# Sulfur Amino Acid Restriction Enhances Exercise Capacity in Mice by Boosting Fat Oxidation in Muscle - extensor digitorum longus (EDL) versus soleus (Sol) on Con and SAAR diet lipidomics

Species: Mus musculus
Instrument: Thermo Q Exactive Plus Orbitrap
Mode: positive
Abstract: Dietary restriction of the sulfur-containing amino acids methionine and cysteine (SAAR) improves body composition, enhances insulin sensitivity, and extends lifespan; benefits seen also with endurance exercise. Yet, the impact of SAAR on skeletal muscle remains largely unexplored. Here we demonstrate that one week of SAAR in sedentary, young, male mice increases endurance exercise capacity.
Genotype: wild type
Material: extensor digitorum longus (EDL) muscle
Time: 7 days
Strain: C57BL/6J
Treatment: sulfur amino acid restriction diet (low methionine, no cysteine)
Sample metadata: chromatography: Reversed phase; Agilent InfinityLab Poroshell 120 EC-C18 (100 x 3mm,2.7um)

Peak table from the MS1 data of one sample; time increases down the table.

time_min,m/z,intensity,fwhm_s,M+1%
15.59,589.480,2.4e5,14,-
15.59,735.906,2.3e5,15,-
15.61,551.306,1.8e6,11,-
15.61,823.583,1.2e6,20,40
15.61,790.573,1.1e6,13,48
15.61,805.572,8.1e5,17,-
15.61,784.582,5.6e5,10,-
15.61,787.516,5.1e5,13,-
15.61,711.520,4.4e5,20,-
15.61,921.729,3.1e5,6,-
15.64,725.607,7.0e5,15,-
15.64,791.556,6.2e5,17,-
15.64,740.555,6.1e5,18,-
15.64,767.556,4.7e5,14,-
15.64,663.701,3.9e5,8,-
15.64,737.181,3.5e5,18,-
15.66,443.198,1.5e6,11,33
15.66,801.533,9.3e5,15,71
15.66,495.227,9.1e5,11,-
15.66,749.537,8.7e5,11,-
15.66,749.902,7.1e5,13,49
15.66,789.532,6.9e5,17,51
15.66,633.402,5.7e5,8,-
15.66,818.584,4.6e5,17,-
15.66,763.897,4.4e5,17,-
15.66,608.371,4.2e5,10,-
15.66,786.521,3.8e5,18,-
15.66,647.419,3.3e5,10,-
15.66,667.447,3.2e5,10,-
15.68,499.261,1.8e6,11,44
15.68,555.324,1.7e6,10,32
15.68,307.109,1.7e6,13,26
15.68,387.135,1.4e6,10,-
15.68,738.522,8.8e5,15,53
15.68,810.653,7.3e5,13,-
15.68,311.104,6.4e5,10,-
15.68,806.620,5.8e5,18,30
15.68,611.385,5.5e5,7,-
15.68,810.569,4.7e5,14,-
15.68,775.516,4.3e5,8,-
